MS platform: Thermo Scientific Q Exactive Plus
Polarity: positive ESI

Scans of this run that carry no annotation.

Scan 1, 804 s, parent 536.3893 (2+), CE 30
117.0911	100
175.1331	39
87.0443	26
89.0599	24
764.5388	18
133.0860	16
822.5809	15
233.1752	14
706.4927	12
115.0756	10
299.0627	10
101.0598	9
880.6195	9
823.5865	7
765.5402	7
99.0809	6
283.1753	5
118.0946	5
177.1127	5
101.0962	5
291.2167	4
257.2674	4
707.4985	4
881.6204	4
193.0498	4
341.2169	4
167.0553	4
648.4529	3
527.8773	3
176.1367	3
258.2703	3
503.1026	3
491.2805	3
772.4897	3
97.0652	3
220.1789	2

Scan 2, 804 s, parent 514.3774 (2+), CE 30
117.0911	100
87.0443	40
175.1332	36
89.0599	23
133.0862	19
778.5551	17
233.1750	16
720.5117	15
115.0757	12
836.5928	10
662.4688	10
101.0597	9
99.0805	7
239.1484	6
779.5523	6
721.5116	6
118.0947	5
291.2173	5
837.5965	5
101.0963	4
505.8629	4
297.1910	4
349.2596	4
177.1125	3
604.4267	3
193.0499	3
103.0756	3
663.4744	3
176.1357	3
750.5189	2
221.1385	2
355.2328	2
692.4775	2
407.3030	2
73.0291	2
85.1015	2

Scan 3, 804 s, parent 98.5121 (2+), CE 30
57.9355	100
72.9377	91
56.9430	56
81.0702	45
113.9636	38
90.9479	35
87.0044	32
131.9747	25
79.0549	23
69.3375	18
97.0094	16
116.9721	16
98.5122	12
55.9352	11
88.0043	11
108.9587	11
115.9644	11
106.8212	9
70.0658	8
55.0550	8
51.7005	8
53.6933	7
69.3408	7

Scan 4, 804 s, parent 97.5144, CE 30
72.9377	100
56.9429	66
90.9477	49
55.9352	35
87.0045	21
55.0551	14
81.0705	13
57.9356	10
61.9258	8
67.9054	7

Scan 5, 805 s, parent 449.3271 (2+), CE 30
89.0599	100
133.0860	59
362.2227	46
85.1015	23
71.0861	21
177.1122	20
362.7240	16
370.7360	16
87.0442	14
221.1385	10
80.0548	10
73.0290	9
102.0676	8
371.2372	8
740.4614	7
67.9450	6
117.0912	5
124.0807	5
155.0989	4
199.1258	4
90.0630	4
440.8132	4
243.1513	3
131.0704	3
134.0893	3
73.0654	3
107.0704	3
441.3152	3
723.4357	2
130.0863	2
97.4273	2
265.1644	2
164.1047	2
741.4582	2
229.6524	2
99.1169	2

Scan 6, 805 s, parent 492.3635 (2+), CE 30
117.0910	100
175.1329	43
87.0442	27
89.0598	22
233.1752	20
734.5236	16
676.4835	15
792.5655	12
133.0858	11
331.0812	10
115.0755	10
291.2164	8
99.0806	7
195.1231	7
618.4436	7
735.5265	6
177.1125	6
101.0598	6
118.0945	6
793.5744	4
165.0914	4
677.4846	4
204.1536	4
101.0959	4
253.1643	3
619.4424	3
349.2599	3
176.1363	3
659.4578	3
484.3519	3
407.2987	3
850.6037	3
158.1188	3
97.0646	2
147.1016	2
475.3363	2

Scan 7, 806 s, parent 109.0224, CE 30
97.4274	100
55.1550	99
58.0850	99
92.7257	96
80.7836	96

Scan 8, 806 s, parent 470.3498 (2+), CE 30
117.0910	100
175.1328	37
89.0599	35
87.0442	31
233.1755	18
133.0861	17
690.5007	12
632.4592	12
748.5453	10
115.0754	9
384.2345	8
99.0805	8
453.3270	6
291.2174	6
118.0942	6
151.0965	5
349.2577	5
71.0860	5
209.1383	5
407.2981	4
103.0755	4
101.0598	4
691.5015	4
101.0962	4
85.0287	3
204.1535	3
85.1016	3
177.1124	3
299.2586	3
657.4847	3
574.4158	3
157.1226	3
749.5417	3
262.1978	3
673.4744	2
95.0851	2

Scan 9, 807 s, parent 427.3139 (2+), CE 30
89.0598	100
340.2095	65
133.0859	56
85.1014	29
71.0861	29
340.7109	24
177.1122	19
348.7231	13
696.4371	12
87.0442	12
324.3262	10
80.0547	10
73.0290	10
221.1383	9
102.0675	9
199.1252	7
243.1519	6
679.4115	6
124.0807	5
349.2229	4
90.0631	4
155.0993	4
73.0653	3
427.3143	3
459.2798	3
134.0891	3
341.2121	3
130.0861	3
151.0754	3
697.4376	3
318.1945	3
68.2807	3
503.3067	3
265.1636	2
229.6518	2
418.7998	2

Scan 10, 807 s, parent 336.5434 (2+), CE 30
272.0037	100
197.9962	62
294.0173	28
323.5359	28
272.5051	26
175.9833	24
176.0013	24
250.0097	19
184.9884	12
207.0019	12
185.0063	12
249.5283	11
149.0236	11
198.4978	11
324.0380	11
294.5190	9
193.0491	7
227.5333	6
162.9936	6
271.5050	6
273.0069	5
344.0467	5
250.5120	5
153.9882	5
103.0176	5
236.0142	5
192.0042	4
258.0066	4
213.1846	4
261.0363	4
176.5029	4
180.0418	4
197.4980	4
176.4847	4
235.9932	3
199.1700	3

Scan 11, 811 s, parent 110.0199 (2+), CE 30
68.0613	100
97.4251	56
135.5177	17
139.2608	15
170.1078	14
55.1001	12

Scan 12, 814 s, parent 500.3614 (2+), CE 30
89.0598	100
133.0859	56
101.0597	29
177.1122	28
85.1014	28
71.0861	26
87.0442	26
117.0910	22
73.0289	20
221.1389	16
199.1252	16
80.0548	15
102.0684	14
413.2572	13
277.7167	11
421.7682	11
251.6641	10
299.7297	10
229.6522	8
243.1512	8
413.7573	7
97.4270	6
842.5300	6
124.0809	6
103.0389	6
321.7431	5
384.2370	5
265.1651	5
175.1326	5
412.7643	5
131.0705	5
146.0937	5
283.1753	5
111.0730	5
491.8475	5
207.6392	4

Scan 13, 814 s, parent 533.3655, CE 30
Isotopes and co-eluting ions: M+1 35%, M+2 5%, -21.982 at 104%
533.3654	100
59.0497	1

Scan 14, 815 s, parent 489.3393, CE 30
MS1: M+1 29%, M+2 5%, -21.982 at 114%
489.3399	100
489.4877	1
489.1927	1
489.2220	1
489.4579	1

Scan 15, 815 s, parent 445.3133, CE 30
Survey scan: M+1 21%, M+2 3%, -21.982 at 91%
445.3137	100
445.1856	1
445.4432	1
445.2121	1
445.4136	1

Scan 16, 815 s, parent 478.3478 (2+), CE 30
89.0598	100
133.0860	60
85.1014	33
391.2433	27
71.0861	27
221.1382	25
177.1124	25
87.0442	24
73.0290	23
80.0548	20
102.0678	16
101.0599	15
399.7573	14
100.1122	14
199.1254	12
117.0911	11
299.7303	10
124.0807	9
469.8342	8
165.0910	8
68.8030	7
265.1646	7
229.6525	7
73.0654	7
391.7459	7
243.1516	7
798.5054	7
155.0990	6
141.1639	6
277.7168	5
400.2591	5
131.0703	5
251.6662	5
83.0859	5
146.0943	5
90.0631	4

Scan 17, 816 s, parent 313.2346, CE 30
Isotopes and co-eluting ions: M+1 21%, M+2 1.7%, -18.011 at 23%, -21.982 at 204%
313.2352	100
313.1601	1
313.3109	1
313.1750	1

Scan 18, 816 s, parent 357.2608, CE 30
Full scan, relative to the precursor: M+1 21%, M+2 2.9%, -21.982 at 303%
357.2613	100
357.3539	1
357.1699	1
357.1876	1
357.3351	1

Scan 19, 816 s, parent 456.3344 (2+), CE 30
89.0599	100
133.0860	55
85.1014	38
71.0861	35
177.1123	26
73.0289	22
369.2308	22
87.0442	21
80.0548	19
221.1385	16
102.0677	15
243.1520	13
199.1254	12
377.7441	10
124.0807	9
155.0992	9
754.4808	9
251.6651	8
117.0911	7
277.7176	7
73.0653	7
369.7321	6
229.6522	5
447.8237	5
146.0937	5
101.0597	5
131.0703	5
378.2453	4
299.7301	4
141.1636	4
90.0631	4
207.6393	4
99.1169	4
340.2108	3
243.6532	3
283.1747	3

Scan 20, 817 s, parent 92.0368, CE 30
89.0022	100
52.0189	75
59.9309	52
69.4684	27
63.3054	15
55.4129	14
69.4652	13
52.2580	13
54.6780	12
57.5193	12

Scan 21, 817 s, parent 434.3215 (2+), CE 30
89.0598	100
133.0859	59
85.1014	42
71.0861	39
347.2173	37
177.1122	28
221.1386	27
73.0289	22
87.0442	21
102.0676	20
80.0548	19
710.4540	12
199.1253	12
355.7306	11
347.7190	11
124.0806	10
243.1517	9
265.1648	9
155.0992	8
229.6519	7
146.0937	6
73.0653	6
299.7303	6
318.1967	6
117.0910	5
141.1638	5
356.2318	5
221.6404	4
99.1169	4
131.0703	4
711.4565	4
283.1750	4
693.4244	4
90.0630	3
425.8087	3
134.0893	3

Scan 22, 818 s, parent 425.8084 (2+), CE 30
89.0598	100
165.0912	54
133.0860	48
85.1014	36
71.0861	35
87.0442	24
177.1125	22
221.1386	20
73.0290	18
80.0547	12
81.0701	10
199.1256	10
69.0704	10
102.0674	9
90.0630	9
95.0855	9
117.0912	7
155.0992	7
103.0753	7
163.0970	6
191.1068	6
243.1526	5
151.0758	5
166.0947	5
205.1228	5
83.0858	5
131.0702	5
109.1014	5
265.1640	5
285.1806	5
134.0897	5
73.0655	4
347.2176	4
137.1327	4
229.6526	4
380.3108	4

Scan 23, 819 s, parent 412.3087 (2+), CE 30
89.0598	100
133.0859	50
71.0860	41
85.1014	40
325.2042	24
177.1122	22
73.0289	21
80.0548	18
87.0442	18
102.0676	15
199.1252	13
243.1518	12
221.1384	11
666.4276	8
124.0805	8
59.0498	8
325.7053	8
155.0992	6
73.0651	6
117.0911	5
146.0937	5
58.0420	5
99.1169	4
277.7176	4
333.7187	3
134.0893	3
90.0630	3
131.0704	3
243.6533	3
649.4028	3
667.4235	3
141.1640	3
164.1043	3
199.6269	3
175.0962	3
296.1831	2

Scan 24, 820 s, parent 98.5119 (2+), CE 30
57.9355	100
72.9376	98
67.9531	82
81.0702	55
56.9430	51
90.9476	30
131.9740	25
113.9639	22
87.0043	19
116.9720	17
79.0546	13
55.9350	13
116.8862	10
130.8838	10
92.5370	10
50.3182	9
62.7407	9

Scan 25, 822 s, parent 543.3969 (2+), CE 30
89.0598	100
117.0910	98
133.0859	57
85.1014	40
526.4036	39
175.1329	36
87.0441	27
233.1751	17
778.5526	16
90.0630	15
177.1122	13
115.0753	13
101.0597	13
836.5919	13
134.0893	12
720.5136	10
86.1046	10
141.1636	10
118.0944	8
221.1385	8
468.3625	7
99.0804	7
239.1486	7
99.1169	6
386.2473	6
894.6323	6
131.0702	5
142.1670	5
101.0961	5
178.1156	5
779.5535	5
291.2165	5
83.0858	5
297.1917	5
274.2455	5
837.5982	5

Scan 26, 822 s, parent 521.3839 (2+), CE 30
117.0910	100
175.1329	40
89.0598	23
233.1751	21
87.0442	18
792.5696	17
734.5269	16
115.0754	12
850.6099	11
133.0860	9
99.0804	8
101.0597	8
676.4868	7
291.2166	6
793.5685	6
195.1228	5
735.5275	5
101.0961	5
118.0947	5
407.3002	5
177.1125	4
253.1644	4
349.2595	4
618.4423	4
184.0731	4
512.8685	3
157.1228	3
158.1180	3
204.1538	3
521.3868	3
176.1366	3
851.6055	3
311.2081	3
97.0646	2
104.1069	2
85.1013	2

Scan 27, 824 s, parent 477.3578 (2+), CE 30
117.0911	100
175.1331	41
233.1750	24
87.0442	20
89.0599	16
67.9333	14
115.0756	11
704.5181	9
762.5543	7
646.4727	6
204.1550	6
291.2180	6
223.1549	6
99.0807	6
97.4267	6
349.2600	5
118.0945	5
647.4755	4
687.4896	4
407.3035	3
101.0598	3
133.0863	3
468.8444	3
165.0909	3
101.0963	3
71.0861	3
705.5111	3
173.1172	3
176.1367	3
588.4298	3
241.6888	3
85.1018	2
157.1223	2
262.1969	2
349.6531	2
81.0699	2

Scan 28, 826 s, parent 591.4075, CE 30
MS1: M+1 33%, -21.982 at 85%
591.4077	100
59.0497	1

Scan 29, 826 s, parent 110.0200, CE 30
83.3706	100
61.0443	100
57.1600	87
61.5420	79

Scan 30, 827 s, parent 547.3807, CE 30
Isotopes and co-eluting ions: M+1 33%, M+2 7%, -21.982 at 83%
547.3818	100
60.9320	1

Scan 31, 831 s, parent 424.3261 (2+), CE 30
85.1014	100
71.0860	96
103.0390	53
59.0498	48
209.1021	45
267.1440	45
163.0966	42
407.3003	40
141.1638	28
87.0442	27
191.0914	23
89.0598	15
99.1168	14
424.3239	13
249.1334	11
117.0910	10
103.0753	10
133.0859	8
77.0600	7
175.1328	7
107.0703	5
408.3040	4
147.0653	4
199.2062	4
69.0702	4
83.0859	3
268.1475	3
233.1755	3
97.1012	3
111.1169	2
86.1049	2
72.0894	2
115.0754	2
181.1951	2
131.0703	2
117.0545	2

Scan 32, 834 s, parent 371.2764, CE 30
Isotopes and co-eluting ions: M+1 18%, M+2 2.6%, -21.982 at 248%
371.2770	100
371.3754	1
371.1797	1
371.1992	1

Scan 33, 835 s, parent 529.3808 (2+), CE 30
89.0599	100
87.0443	64
133.0861	54
85.1015	54
117.0911	28
842.5310	28
177.1125	19
141.1642	14
843.5408	10
124.0808	8
102.0675	8
221.1389	8
101.0596	8
825.4965	7
449.2635	7
306.7386	7
175.1328	7
228.1458	7
97.4250	7
520.8671	6
103.0756	6
131.0703	6
426.2751	6
450.7909	5
90.0633	5
99.1170	5
88.0477	5
119.0166	4
250.1597	4
80.0548	4
103.0387	4
512.3871	4
421.7730	4
465.2581	4
413.2574	4
299.1956	4

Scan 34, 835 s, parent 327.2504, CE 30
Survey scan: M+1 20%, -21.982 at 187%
327.2509	100
98.9842	1

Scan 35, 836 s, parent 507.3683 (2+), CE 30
89.0599	100
85.1015	85
133.0860	59
71.0861	59
87.0442	45
798.5070	44
177.1124	25
73.0290	20
141.1639	19
427.2818	17
102.0676	15
391.2437	14
799.5095	14
221.1388	13
80.0549	12
428.7779	12
99.1170	11
117.0910	10
206.1334	10
228.1472	10
781.4815	10
420.2643	9
124.0804	9
507.3677	8
103.0753	8
250.1587	8
265.1634	7
306.7379	7
131.0701	7
73.0652	7
284.7249	7
276.2119	6
146.0940	6
251.6649	6
498.8553	6
155.0993	5

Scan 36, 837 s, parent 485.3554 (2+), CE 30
89.0599	100
85.1014	68
71.0861	60
133.0860	57
754.4796	30
87.0442	28
177.1122	23
73.0289	22
80.0548	18
102.0676	16
141.1639	12
369.2306	11
124.0808	11
398.2517	10
228.1467	10
755.4831	10
406.7643	9
737.4534	8
221.1385	8
103.0754	8
99.1169	7
206.1335	6
146.0939	6
306.7381	6
199.1254	5
73.0653	5
117.0911	5
155.0995	5
398.7541	5
243.1518	5
812.5193	5
377.7451	4
250.1593	4
131.0702	4
272.1730	4
236.6590	4

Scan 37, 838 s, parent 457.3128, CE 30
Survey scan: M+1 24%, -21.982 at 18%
457.3140	100
89.0599	1
71.0862	1
57.0705	1
85.0286	1
85.1014	1
227.2015	1
50.9243	1
193.0499	1

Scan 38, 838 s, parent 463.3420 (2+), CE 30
89.0599	100
85.1014	67
71.0861	62
133.0860	59
87.0442	25
177.1123	24
73.0289	21
710.4534	21
80.0548	17
102.0676	17
376.2385	14
124.0807	11
347.2173	11
221.1387	9
141.1638	9
250.1595	8
711.4557	8
228.1465	7
99.1169	7
693.4274	7
103.0754	6
146.0939	6
206.1333	6
384.7518	6
73.0653	5
155.0993	5
131.0704	5
376.7401	5
199.1255	5
768.4951	4
117.0911	4
347.7190	4
265.1650	4
243.1521	3
67.9394	3
90.0632	3

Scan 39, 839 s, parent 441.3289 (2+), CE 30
89.0598	100
85.1013	73
71.0860	67
133.0858	59
354.2249	30
666.4267	28
87.0442	23
177.1121	23
73.0289	21
325.2041	19
228.1464	18
80.0548	17
102.0675	17
124.0805	12
141.1637	11
99.1168	11
221.1385	10
649.4001	10
354.7267	10
362.7374	8
724.4708	8
206.1332	8
146.0938	8
667.4293	7
103.0753	7
272.1728	7
243.1516	6
325.7066	6
199.1252	6
155.0989	6
184.1200	5
250.1589	5
73.0653	5
90.0631	4
131.0702	4
306.7367	4

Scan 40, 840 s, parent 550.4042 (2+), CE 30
117.0911	100
175.1330	40
89.0599	23
233.1752	22
115.0753	16
101.0598	14
792.5691	14
850.6138	11
87.0443	11
133.0861	10
99.0804	10
734.5264	9
291.2177	7
195.1231	7
118.0945	6
908.6467	5
177.1127	5
851.6096	5
676.4804	5
101.0961	5
541.8956	5
97.4261	4
253.1656	4
157.1225	4
407.3009	4
349.2578	4
311.2086	3
793.5671	3
176.1368	3
241.6886	3
618.4407	3
465.3427	3
735.5311	3
108.0858	3
159.1383	2
110.0367	2
